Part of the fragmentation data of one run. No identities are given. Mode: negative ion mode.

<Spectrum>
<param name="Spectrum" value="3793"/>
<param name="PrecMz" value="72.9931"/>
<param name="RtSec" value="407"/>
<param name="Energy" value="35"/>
<mz>53.7724 62.0561 72.9928</mz>
<relInt>207 191 1000</relInt>
</Spectrum>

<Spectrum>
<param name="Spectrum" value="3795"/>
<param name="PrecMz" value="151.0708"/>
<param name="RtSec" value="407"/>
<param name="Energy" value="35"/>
<mz>86.0511 88.0667 106.0774 107.0500 133.0600 136.0164 151.0706</mz>
<relInt>363 1000 979 13 27 12 336</relInt>
</Spectrum>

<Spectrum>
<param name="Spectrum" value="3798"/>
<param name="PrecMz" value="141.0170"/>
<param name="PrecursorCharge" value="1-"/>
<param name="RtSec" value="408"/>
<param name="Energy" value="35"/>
<mz>59.0135 60.0169 74.0345 99.0197 115.0297</mz>
<relInt>1000 931 11 14 80</relInt>
</Spectrum>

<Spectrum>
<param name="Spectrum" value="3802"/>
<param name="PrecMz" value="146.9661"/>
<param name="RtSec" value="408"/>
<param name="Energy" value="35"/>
<mz>61.9880</mz>
<relInt>1000</relInt>
</Spectrum>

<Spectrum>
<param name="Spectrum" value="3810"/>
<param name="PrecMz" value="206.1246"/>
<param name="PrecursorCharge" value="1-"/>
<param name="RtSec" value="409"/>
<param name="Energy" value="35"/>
<mz>59.0135 124.1214</mz>
<relInt>30 1000</relInt>
</Spectrum>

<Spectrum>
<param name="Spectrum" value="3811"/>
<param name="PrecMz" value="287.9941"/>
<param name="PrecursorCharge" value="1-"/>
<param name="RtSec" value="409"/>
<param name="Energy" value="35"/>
<mz>59.0135 60.0168 124.1215 125.1248 143.9516 144.9518 162.9620 203.9722 204.9733 214.9133 216.9101 228.9734 232.9240 234.9208</mz>
<relInt>1000 121 48 29 26 35 19 39 80 49 14 79 106 44</relInt>
</Spectrum>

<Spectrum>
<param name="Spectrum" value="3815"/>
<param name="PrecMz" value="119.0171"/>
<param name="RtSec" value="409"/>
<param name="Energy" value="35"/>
<mz>59.0135</mz>
<relInt>1000</relInt>
</Spectrum>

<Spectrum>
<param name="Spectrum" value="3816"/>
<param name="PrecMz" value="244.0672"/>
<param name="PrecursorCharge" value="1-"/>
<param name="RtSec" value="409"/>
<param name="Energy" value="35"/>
<mz>61.9880 186.0767</mz>
<relInt>1000 37</relInt>
</Spectrum>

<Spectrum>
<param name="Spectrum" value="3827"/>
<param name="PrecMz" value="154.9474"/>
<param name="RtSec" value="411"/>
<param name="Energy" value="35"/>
<mz>59.0135 76.9698 94.9804 154.9472</mz>
<relInt>1000 24 14 202</relInt>
</Spectrum>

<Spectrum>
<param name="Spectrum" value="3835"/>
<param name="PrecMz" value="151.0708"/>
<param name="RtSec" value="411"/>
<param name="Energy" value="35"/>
<mz>86.0511 88.0667 106.0773 107.0501 133.0599 151.0706</mz>
<relInt>342 1000 937 11 25 370</relInt>
</Spectrum>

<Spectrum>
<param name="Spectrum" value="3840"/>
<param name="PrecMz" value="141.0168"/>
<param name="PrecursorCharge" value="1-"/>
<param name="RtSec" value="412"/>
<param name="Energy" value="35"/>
<mz>59.0135</mz>
<relInt>1000</relInt>
</Spectrum>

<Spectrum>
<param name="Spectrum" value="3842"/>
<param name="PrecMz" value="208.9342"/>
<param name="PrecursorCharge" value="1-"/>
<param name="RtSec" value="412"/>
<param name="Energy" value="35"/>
<mz>59.0136 61.9880 68.9954 79.9571 82.0136 91.0117 91.8834 92.9957 112.9852 124.0070 142.9920 154.9472 172.9572</mz>
<relInt>79 516 147 279 33 44 40 57 129 1000 74 153 55</relInt>
</Spectrum>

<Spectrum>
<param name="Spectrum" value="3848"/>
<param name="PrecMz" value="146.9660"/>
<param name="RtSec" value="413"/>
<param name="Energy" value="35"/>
<mz>61.9880</mz>
<relInt>1000</relInt>
</Spectrum>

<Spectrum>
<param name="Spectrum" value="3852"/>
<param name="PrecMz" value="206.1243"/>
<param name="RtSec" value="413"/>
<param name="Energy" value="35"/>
<mz>59.0135 79.9570 124.0069 124.1215</mz>
<relInt>19 209 1000 638</relInt>
</Spectrum>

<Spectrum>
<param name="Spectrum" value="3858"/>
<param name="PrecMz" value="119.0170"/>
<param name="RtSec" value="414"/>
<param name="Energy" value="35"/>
<mz>59.0135</mz>
<relInt>1000</relInt>
</Spectrum>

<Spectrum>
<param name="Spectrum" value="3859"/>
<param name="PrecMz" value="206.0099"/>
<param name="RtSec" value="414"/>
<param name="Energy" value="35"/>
<mz>59.0135 79.9571 124.0070 124.1216</mz>
<relInt>19 275 1000 601</relInt>
</Spectrum>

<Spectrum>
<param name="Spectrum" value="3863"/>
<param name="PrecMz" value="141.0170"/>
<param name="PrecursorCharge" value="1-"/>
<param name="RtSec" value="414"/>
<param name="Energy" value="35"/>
<mz>59.0135 60.0169 115.0299</mz>
<relInt>976 1000 19</relInt>
</Spectrum>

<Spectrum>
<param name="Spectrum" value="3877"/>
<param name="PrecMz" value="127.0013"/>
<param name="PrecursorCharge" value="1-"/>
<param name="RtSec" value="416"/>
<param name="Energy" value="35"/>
<mz>59.0135</mz>
<relInt>1000</relInt>
</Spectrum>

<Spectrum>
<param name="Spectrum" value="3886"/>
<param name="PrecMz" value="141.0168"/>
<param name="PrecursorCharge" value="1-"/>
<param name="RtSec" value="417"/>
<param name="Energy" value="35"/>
<mz>59.0136 60.0169 61.0178 89.0142 116.0251</mz>
<relInt>964 112 1000 27 16</relInt>
</Spectrum>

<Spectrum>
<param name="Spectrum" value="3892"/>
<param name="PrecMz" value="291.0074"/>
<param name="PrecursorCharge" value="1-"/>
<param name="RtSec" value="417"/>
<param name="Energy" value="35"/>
<mz>59.0135 127.0009 141.0165</mz>
<relInt>965 1000 475</relInt>
</Spectrum>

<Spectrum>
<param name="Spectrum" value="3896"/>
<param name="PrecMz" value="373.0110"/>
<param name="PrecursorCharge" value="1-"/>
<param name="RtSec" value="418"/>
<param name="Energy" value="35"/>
<mz>127.0009 141.0164 209.0036 223.0194</mz>
<relInt>1000 741 56 22</relInt>
</Spectrum>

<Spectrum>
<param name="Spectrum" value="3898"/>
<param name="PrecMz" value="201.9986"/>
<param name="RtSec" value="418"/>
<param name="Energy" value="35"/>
<mz>52.9425 59.0135 101.0433</mz>
<relInt>661 1000 740</relInt>
</Spectrum>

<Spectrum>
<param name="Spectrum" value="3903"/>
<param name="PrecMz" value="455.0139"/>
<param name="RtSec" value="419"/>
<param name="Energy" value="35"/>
<mz>127.0010 141.0166 209.0038 223.0196 291.0068 305.0226</mz>
<relInt>990 1000 138 81 90 32</relInt>
</Spectrum>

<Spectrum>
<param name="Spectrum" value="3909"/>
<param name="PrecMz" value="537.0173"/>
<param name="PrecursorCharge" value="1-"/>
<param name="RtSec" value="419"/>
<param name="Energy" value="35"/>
<mz>127.0010 141.0166 209.0037 223.0194 291.0065 305.0223 373.0094 387.0251</mz>
<relInt>771 1000 146 114 217 102 43 14</relInt>
</Spectrum>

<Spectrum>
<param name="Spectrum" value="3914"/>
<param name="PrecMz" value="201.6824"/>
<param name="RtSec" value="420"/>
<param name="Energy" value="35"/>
<mz>55.9686 59.0135 71.0009 74.0999 88.9747 103.9150 118.9691 119.0167 154.0743</mz>
<relInt>129 1000 129 153 133 125 721 543 146</relInt>
</Spectrum>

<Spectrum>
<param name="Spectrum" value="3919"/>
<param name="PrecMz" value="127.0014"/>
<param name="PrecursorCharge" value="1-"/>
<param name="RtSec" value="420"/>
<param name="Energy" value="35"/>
<mz>59.0135</mz>
<relInt>1000</relInt>
</Spectrum>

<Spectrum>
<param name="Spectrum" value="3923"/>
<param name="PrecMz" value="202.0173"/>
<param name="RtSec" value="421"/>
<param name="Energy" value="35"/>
<mz>57.8508 59.0135 59.5417 65.7287 73.7383 74.7261 75.4429 106.8317 113.9742 120.0565 128.3466 178.2890 178.2963 181.7131</mz>
<relInt>609 848 587 664 578 600 564 562 614 961 605 1000 621 598</relInt>
</Spectrum>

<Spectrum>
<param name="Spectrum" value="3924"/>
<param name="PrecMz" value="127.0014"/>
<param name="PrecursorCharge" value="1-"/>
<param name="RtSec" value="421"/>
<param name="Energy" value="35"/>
<mz>50.7148 56.7308 59.0135 59.4395 60.0168 84.6765 89.6416 95.6257</mz>
<relInt>51 47 1000 42 266 45 41 46</relInt>
</Spectrum>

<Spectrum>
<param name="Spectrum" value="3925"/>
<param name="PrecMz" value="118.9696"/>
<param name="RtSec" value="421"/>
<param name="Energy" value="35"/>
<mz>59.0135</mz>
<relInt>1000</relInt>
</Spectrum>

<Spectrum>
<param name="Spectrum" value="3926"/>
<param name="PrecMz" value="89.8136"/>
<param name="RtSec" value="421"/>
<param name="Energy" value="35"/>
<mz>59.0136 64.9320 71.0136 73.8747</mz>
<relInt>1000 404 443 426</relInt>
</Spectrum>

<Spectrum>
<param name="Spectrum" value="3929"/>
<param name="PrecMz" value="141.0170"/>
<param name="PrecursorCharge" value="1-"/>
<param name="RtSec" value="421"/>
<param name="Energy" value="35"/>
<mz>59.0135</mz>
<relInt>1000</relInt>
</Spectrum>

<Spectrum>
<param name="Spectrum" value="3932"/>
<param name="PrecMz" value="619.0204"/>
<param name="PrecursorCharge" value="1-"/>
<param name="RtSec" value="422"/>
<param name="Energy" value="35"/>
<mz>127.0009 141.0164 209.0036 223.0192 291.0067 305.0224 373.0096 387.0259</mz>
<relInt>593 1000 102 127 229 148 101 46</relInt>
</Spectrum>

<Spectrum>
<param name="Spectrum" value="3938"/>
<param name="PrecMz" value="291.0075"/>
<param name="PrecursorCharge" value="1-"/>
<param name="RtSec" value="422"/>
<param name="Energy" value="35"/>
<mz>59.0135 127.0009 141.0164</mz>
<relInt>962 1000 459</relInt>
</Spectrum>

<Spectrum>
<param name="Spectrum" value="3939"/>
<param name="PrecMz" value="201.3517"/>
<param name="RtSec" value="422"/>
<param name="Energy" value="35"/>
<mz>59.0136 76.9699 117.8743 118.9693 119.0167 140.0103 179.8943</mz>
<relInt>700 197 66 350 1000 76 74</relInt>
</Spectrum>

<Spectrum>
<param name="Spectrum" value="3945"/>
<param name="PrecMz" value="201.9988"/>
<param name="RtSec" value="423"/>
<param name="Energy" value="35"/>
<mz>55.9728 59.0135 75.8987 94.1018 165.1424 197.7721</mz>
<relInt>891 960 1000 849 971 897</relInt>
</Spectrum>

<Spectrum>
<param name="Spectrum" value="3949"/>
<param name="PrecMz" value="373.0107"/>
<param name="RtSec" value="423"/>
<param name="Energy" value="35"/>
<mz>127.0009 141.0165 209.0036 223.0195</mz>
<relInt>1000 751 56 23</relInt>
</Spectrum>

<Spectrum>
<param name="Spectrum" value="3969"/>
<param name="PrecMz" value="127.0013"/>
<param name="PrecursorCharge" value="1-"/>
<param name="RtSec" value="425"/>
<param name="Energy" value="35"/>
<mz>55.0186 59.0135 83.0500</mz>
<relInt>11 1000 17</relInt>
</Spectrum>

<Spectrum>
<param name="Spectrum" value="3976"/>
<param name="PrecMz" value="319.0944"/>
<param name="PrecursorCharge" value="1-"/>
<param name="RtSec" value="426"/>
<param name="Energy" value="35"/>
<mz>79.9571 106.9805 139.0009 237.0910 319.0942</mz>
<relInt>98 16 10 1000 14</relInt>
</Spectrum>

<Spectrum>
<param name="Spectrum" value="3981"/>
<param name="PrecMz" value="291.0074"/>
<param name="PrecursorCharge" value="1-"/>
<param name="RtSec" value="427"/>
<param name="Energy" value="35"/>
<mz>59.0135 64.0423 113.8718 127.0009 132.1327 141.0164 180.0298 231.9201</mz>
<relInt>1000 33 29 970 33 600 32 30</relInt>
</Spectrum>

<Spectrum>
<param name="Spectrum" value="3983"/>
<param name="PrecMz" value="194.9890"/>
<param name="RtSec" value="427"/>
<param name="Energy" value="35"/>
<mz>59.0134 68.9954 76.9697 101.0016 112.9851 117.0011 176.9287</mz>
<relInt>319 1000 19 335 840 23 150</relInt>
</Spectrum>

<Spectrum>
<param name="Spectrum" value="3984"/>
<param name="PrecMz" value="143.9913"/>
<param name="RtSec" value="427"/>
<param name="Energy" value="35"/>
<mz>59.0135 60.0169 61.0178 61.9880 117.0010</mz>
<relInt>25 12 10 1000 18</relInt>
</Spectrum>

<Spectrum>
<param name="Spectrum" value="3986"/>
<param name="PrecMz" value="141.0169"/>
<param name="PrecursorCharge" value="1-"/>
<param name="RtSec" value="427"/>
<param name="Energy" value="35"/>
<mz>59.0135</mz>
<relInt>1000</relInt>
</Spectrum>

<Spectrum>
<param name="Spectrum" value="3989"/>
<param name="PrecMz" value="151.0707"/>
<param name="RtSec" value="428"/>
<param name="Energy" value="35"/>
<mz>54.0651 58.9212 59.0135 86.0511 88.0667 99.0014 106.0773 107.0500 108.0212 109.0404 123.0561 133.0598 136.0160 151.0704</mz>
<relInt>20 18 55 327 1000 20 929 41 23 29 32 32 50 352</relInt>
</Spectrum>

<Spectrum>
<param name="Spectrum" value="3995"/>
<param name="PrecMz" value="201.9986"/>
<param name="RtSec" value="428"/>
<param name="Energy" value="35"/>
<mz>59.0135 70.0370 85.9531 120.0161 120.0203 120.0378</mz>
<relInt>463 426 562 1000 577 524</relInt>
</Spectrum>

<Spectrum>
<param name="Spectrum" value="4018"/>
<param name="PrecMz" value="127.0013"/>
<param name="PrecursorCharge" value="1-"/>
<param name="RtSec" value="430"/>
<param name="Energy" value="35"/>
<mz>53.9313 55.0187 59.0135 83.0498 109.0401</mz>
<relInt>11 16 1000 37 12</relInt>
</Spectrum>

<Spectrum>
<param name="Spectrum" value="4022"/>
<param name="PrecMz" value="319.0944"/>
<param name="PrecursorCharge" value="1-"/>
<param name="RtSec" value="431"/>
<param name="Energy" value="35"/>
<mz>79.9570 106.9805 237.0910 319.0943</mz>
<relInt>108 16 1000 13</relInt>
</Spectrum>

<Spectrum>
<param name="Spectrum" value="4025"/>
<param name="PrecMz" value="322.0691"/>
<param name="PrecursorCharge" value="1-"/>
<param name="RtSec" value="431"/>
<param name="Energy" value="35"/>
<mz>61.9881 79.9572 106.9807 207.0803 237.0910 240.0901 322.0685</mz>
<relInt>219 105 15 11 1000 26 172</relInt>
</Spectrum>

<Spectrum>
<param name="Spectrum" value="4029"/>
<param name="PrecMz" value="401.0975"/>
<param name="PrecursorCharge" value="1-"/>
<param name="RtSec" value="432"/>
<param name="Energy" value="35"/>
<mz>79.9573 141.0166 237.0910 319.0941</mz>
<relInt>25 12 1000 151</relInt>
</Spectrum>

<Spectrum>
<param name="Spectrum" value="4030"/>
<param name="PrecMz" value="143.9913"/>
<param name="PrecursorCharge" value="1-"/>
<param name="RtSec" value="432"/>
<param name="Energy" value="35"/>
<mz>59.0136 61.9881 117.0011</mz>
<relInt>10 1000 13</relInt>
</Spectrum>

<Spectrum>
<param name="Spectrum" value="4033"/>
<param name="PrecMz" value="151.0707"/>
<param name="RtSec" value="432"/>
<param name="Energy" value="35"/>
<mz>59.0136 86.0511 88.0668 106.0774 107.0500 133.0601 136.0164 151.0707</mz>
<relInt>18 363 1000 921 10 32 12 359</relInt>
</Spectrum>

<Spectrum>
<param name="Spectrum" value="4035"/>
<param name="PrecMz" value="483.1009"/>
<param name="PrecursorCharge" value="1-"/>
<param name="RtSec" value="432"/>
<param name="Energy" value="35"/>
<mz>79.9572 141.0167 237.0909 319.0939</mz>
<relInt>11 25 1000 255</relInt>
</Spectrum>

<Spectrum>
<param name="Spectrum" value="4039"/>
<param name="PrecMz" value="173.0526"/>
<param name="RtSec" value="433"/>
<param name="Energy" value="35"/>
<mz>76.9698 94.9803 104.0617 136.9363 146.0698 154.9470 173.0522</mz>
<relInt>84 17 12 13 36 1000 94</relInt>
</Spectrum>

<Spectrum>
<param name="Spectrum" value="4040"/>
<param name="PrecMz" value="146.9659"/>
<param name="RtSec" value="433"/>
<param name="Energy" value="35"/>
<mz>59.0135 61.9880 85.0291</mz>
<relInt>19 1000 14</relInt>
</Spectrum>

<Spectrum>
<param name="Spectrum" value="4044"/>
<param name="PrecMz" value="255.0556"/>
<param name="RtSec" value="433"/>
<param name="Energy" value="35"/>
<mz>59.0134 75.0338 76.9696 104.0614 106.0771 108.9930 146.0696 154.9468 159.8637 172.9571 173.0519 176.9287 179.8620 194.9396</mz>
<relInt>15 14 22 17 48 13 114 880 14 307 1000 90 14 30</relInt>
</Spectrum>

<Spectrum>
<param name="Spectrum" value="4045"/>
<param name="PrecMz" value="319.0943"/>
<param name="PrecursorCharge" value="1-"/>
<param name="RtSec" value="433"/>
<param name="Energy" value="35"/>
<mz>61.9880 79.9571 106.9807 237.0914 238.0945 239.0867</mz>
<relInt>29 135 15 234 1000 13</relInt>
</Spectrum>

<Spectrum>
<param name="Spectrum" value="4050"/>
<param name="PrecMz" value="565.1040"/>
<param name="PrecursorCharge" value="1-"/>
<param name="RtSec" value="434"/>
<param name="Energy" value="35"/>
<mz>141.0166 237.0910 319.0941 401.0966</mz>
<relInt>92 1000 403 34</relInt>
</Spectrum>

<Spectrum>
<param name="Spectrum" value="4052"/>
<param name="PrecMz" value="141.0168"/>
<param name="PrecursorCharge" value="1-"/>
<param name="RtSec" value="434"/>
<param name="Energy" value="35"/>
<mz>59.0135</mz>
<relInt>1000</relInt>
</Spectrum>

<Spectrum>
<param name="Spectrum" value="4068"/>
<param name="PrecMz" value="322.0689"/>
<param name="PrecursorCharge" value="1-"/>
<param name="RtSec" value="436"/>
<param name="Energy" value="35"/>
<mz>61.9880 79.9571 106.9806 237.0909 240.0903 322.0686</mz>
<relInt>196 104 18 1000 15 127</relInt>
</Spectrum>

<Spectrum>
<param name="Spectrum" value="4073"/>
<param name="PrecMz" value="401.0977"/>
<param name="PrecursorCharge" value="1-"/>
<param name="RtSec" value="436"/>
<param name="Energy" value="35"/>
<mz>79.9572 141.0168 237.0909 319.0939</mz>
<relInt>22 14 1000 162</relInt>
</Spectrum>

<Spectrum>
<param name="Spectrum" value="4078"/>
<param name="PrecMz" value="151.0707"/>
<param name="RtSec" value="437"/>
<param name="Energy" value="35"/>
<mz>59.0135 86.0510 88.0667 92.0267 106.0772 107.0498 108.0212 109.0406 123.0447 123.0560 133.0599 136.0162 151.0703</mz>
<relInt>39 339 1000 23 931 45 30 19 21 19 32 38 365</relInt>
</Spectrum>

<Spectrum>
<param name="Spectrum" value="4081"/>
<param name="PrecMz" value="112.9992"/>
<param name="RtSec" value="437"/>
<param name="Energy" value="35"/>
<mz>68.9954 112.9989</mz>
<relInt>1000 17</relInt>
</Spectrum>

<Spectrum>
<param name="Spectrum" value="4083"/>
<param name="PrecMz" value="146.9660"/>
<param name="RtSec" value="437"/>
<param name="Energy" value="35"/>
<mz>61.9880</mz>
<relInt>1000</relInt>
</Spectrum>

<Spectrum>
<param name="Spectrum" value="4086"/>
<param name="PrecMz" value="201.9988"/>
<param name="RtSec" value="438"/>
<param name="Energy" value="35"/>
<mz>59.0136 61.9881 63.9321 88.9139 95.0377 117.0191 144.9884 179.0220 190.7821</mz>
<relInt>495 1000 305 322 323 352 346 345 467</relInt>
</Spectrum>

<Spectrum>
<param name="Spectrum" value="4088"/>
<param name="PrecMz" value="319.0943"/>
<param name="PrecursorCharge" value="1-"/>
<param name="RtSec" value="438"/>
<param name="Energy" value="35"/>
<mz>79.9571 106.9806 237.0910 319.0944</mz>
<relInt>109 15 1000 13</relInt>
</Spectrum>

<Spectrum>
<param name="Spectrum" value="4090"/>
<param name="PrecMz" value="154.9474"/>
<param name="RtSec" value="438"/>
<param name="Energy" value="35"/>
<mz>59.0136 76.9698 94.9804 154.9472</mz>
<relInt>1000 21 13 141</relInt>
</Spectrum>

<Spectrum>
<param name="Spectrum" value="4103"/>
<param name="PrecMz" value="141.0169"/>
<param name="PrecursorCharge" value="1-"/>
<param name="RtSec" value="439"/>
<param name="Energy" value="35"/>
<mz>59.0135</mz>
<relInt>1000</relInt>
</Spectrum>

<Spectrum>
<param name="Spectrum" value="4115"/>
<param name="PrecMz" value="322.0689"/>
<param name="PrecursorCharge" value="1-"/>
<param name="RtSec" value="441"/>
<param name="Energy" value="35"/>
<mz>61.9882 79.9572 106.9807 237.0910 240.0902 322.0686</mz>
<relInt>215 101 20 1000 18 144</relInt>
</Spectrum>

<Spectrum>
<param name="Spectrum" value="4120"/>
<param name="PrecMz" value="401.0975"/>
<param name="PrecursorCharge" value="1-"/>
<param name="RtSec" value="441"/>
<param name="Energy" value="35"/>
<mz>79.9571 141.0164 237.0908 319.0939</mz>
<relInt>23 13 1000 162</relInt>
</Spectrum>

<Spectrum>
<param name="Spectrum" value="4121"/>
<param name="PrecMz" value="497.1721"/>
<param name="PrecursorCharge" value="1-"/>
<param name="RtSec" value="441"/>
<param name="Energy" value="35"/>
<mz>79.9573 237.0911 414.8319 497.1714</mz>
<relInt>19 1000 11 282</relInt>
</Spectrum>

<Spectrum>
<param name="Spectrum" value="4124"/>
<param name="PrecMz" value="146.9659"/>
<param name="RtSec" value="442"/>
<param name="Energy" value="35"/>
<mz>59.0136 61.9880 85.0291 87.0085 129.0190</mz>
<relInt>12 1000 20 12 10</relInt>
</Spectrum>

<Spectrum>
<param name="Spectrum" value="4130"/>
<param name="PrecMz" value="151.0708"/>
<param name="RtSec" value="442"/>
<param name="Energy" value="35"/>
<mz>59.0136 86.0511 88.0668 96.9193 106.0774 107.0499 109.0406 123.0452 123.0563 133.0599 136.0164 151.0705</mz>
<relInt>54 375 1000 19 942 44 23 27 35 44 45 383</relInt>
</Spectrum>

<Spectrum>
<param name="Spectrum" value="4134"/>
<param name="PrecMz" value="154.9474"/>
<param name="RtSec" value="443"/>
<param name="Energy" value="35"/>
<mz>59.0136 76.9698 94.9804 154.9473</mz>
<relInt>1000 24 14 147</relInt>
</Spectrum>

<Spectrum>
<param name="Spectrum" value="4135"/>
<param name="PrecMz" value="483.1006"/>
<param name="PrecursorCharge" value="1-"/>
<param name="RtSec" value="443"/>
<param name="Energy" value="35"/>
<mz>79.9572 141.0165 237.0910 319.0941</mz>
<relInt>11 25 1000 227</relInt>
</Spectrum>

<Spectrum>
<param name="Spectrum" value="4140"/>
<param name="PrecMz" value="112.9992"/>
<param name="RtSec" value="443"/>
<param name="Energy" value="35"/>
<mz>68.9954 112.9988</mz>
<relInt>1000 16</relInt>
</Spectrum>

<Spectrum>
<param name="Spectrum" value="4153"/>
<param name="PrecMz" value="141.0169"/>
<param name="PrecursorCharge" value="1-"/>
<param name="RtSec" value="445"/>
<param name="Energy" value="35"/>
<mz>59.0135</mz>
<relInt>1000</relInt>
</Spectrum>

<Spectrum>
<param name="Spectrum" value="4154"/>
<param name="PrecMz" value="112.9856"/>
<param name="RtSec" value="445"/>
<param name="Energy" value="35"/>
<mz>68.9955 112.9853</mz>
<relInt>1000 33</relInt>
</Spectrum>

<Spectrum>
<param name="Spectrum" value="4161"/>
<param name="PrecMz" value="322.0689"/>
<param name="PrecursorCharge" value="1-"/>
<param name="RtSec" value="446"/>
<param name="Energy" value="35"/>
<mz>61.9881 69.0453 79.9570 87.0910 99.9802 125.9301 142.9990 237.0912 322.0690</mz>
<relInt>227 25 102 25 25 28 29 1000 188</relInt>
</Spectrum>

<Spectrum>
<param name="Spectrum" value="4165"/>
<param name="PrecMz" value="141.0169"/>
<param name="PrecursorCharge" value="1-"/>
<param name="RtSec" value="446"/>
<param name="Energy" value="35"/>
<mz>59.0135 59.9849 60.0168 65.9983 115.0297 117.1296</mz>
<relInt>1000 49 941 12 71 11</relInt>
</Spectrum>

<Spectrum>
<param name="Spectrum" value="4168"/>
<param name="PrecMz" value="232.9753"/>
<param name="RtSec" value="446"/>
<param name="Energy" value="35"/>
<mz>59.0135 76.9698 154.9470 172.9574 188.9852 214.9135 232.9749</mz>
<relInt>1000 29 377 143 93 771 31</relInt>
</Spectrum>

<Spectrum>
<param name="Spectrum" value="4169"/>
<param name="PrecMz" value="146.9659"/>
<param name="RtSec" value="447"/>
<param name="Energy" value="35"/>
<mz>59.0135 61.9880 85.0290</mz>
<relInt>10 1000 12</relInt>
</Spectrum>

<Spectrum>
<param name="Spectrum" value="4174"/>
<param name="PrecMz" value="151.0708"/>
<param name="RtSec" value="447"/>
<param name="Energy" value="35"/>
<mz>59.0136 81.0880 86.0510 88.0667 106.0772 107.0500 108.0211 109.0405 123.0446 123.0563 133.0600 136.0161 151.0703</mz>
<relInt>47 25 326 1000 936 30 22 24 26 35 28 73 347</relInt>
</Spectrum>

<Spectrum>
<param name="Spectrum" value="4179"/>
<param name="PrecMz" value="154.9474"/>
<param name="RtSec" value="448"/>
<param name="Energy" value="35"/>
<mz>59.0135 76.9697 94.9802 154.9468</mz>
<relInt>1000 16 13 154</relInt>
</Spectrum>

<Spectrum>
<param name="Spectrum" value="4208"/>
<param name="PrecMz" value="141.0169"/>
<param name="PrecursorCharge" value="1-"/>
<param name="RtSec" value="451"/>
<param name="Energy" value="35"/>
<mz>59.0135</mz>
<relInt>1000</relInt>
</Spectrum>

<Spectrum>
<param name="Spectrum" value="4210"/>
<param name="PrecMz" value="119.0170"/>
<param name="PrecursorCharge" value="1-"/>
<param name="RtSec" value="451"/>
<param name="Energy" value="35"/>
<mz>59.0135</mz>
<relInt>1000</relInt>
</Spectrum>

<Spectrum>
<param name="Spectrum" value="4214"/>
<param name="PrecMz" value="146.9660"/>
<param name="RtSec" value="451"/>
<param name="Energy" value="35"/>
<mz>59.0135 61.9880 85.0291</mz>
<relInt>17 1000 16</relInt>
</Spectrum>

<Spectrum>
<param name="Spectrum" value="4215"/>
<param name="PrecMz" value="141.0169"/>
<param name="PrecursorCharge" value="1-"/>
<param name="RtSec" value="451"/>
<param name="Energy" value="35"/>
<mz>59.0135 59.9849 60.0168 115.0297 130.0123 131.0117</mz>
<relInt>961 66 1000 95 14 15</relInt>
</Spectrum>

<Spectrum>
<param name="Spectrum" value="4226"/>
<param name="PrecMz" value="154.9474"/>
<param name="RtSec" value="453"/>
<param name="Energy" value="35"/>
<mz>59.0135 76.9698 94.9804 154.9472</mz>
<relInt>1000 24 12 168</relInt>
</Spectrum>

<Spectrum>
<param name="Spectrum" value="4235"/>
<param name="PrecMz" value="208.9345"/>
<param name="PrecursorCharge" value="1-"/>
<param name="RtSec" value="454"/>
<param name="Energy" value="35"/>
<mz>57.9544 59.0135 59.0150 68.9954 82.9939 92.9957 112.9853 126.1054 142.9921 154.9467 164.9396</mz>
<relInt>188 1000 214 967 213 255 669 236 592 397 215</relInt>
</Spectrum>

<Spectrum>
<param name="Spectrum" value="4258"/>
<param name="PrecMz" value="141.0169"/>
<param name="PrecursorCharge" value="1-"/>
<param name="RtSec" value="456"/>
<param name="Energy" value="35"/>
<mz>59.0135</mz>
<relInt>1000</relInt>
</Spectrum>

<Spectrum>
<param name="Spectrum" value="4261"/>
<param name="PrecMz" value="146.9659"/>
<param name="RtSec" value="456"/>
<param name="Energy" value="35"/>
<mz>59.0135 61.9880</mz>
<relInt>21 1000</relInt>
</Spectrum>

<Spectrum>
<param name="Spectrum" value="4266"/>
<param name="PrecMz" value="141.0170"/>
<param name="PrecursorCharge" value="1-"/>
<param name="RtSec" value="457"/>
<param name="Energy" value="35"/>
<mz>59.0136 59.9850 60.0169 115.0298</mz>
<relInt>1000 71 925 127</relInt>
</Spectrum>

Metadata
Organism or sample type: Homo sapiens
Instrument: Thermo Orbitrap Fusion Lumos Tribrid
Preparation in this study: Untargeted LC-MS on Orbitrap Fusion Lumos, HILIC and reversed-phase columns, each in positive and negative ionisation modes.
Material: pre-infusion CD19 CAR-T cells
Method: HILIC negative mode
Clinical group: leukemia
This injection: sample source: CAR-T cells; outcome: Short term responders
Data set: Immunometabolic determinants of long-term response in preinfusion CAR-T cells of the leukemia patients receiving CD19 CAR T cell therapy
